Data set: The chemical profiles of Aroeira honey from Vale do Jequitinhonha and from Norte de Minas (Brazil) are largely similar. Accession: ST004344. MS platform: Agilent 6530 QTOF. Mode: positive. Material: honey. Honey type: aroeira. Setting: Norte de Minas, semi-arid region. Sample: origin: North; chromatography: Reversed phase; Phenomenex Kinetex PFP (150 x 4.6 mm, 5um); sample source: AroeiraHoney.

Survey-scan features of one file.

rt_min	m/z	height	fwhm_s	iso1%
5.84	140.071	7.4e3	5	13
5.86	250.165	8.4e4	30	14
6.03	106.066	5.7e3	5	-
6.19	149.024	5.8e4	6	7
6.19	301.142	3.6e4	5	18
6.19	106.066	7.3e3	3	-
6.25	292.118	2.8e4	5	17
6.26	310.129	7.8e4	5	16
6.28	160.076	1.2e5	4	11
6.28	132.081	5.5e3	4	-
6.29	130.065	8.7e3	4	18
6.37	174.152	1.2e6	7	19
6.37	347.291	9.1e4	3	21
6.41	106.065	5.4e3	4	-
6.42	301.142	1.5e4	9	17
6.50	372.103	6.1e3	13	-
6.53	178.087	1.5e4	11	-
6.55	310.131	1.1e6	16	21
6.55	328.140	3.7e5	14	17
6.55	264.124	5.6e4	14	18
6.55	208.097	5.5e3	13	-
6.56	282.134	2.4e4	13	18
6.57	292.119	7.6e4	14	18
6.57	132.081	1.4e4	13	-
6.57	161.069	9.6e3	15	-
6.61	350.122	2.4e5	10	16
6.61	490.192	5.8e4	9	25
6.61	105.070	2.7e4	6	-
6.61	366.094	1.5e4	12	19
6.61	531.165	1.0e4	5	-
6.61	102.047	6.1e3	6	-
6.61	529.152	5.8e3	4	30
6.62	103.055	5.4e5	6	10
6.62	121.084	4.7e5	6	4
6.62	107.050	2.2e5	5	8
6.62	166.087	1.2e5	6	11
6.62	131.050	1.2e5	6	11
6.62	120.209	7.1e4	2	-
6.62	149.060	3.0e4	6	12
6.62	119.073	2.6e4	5	-
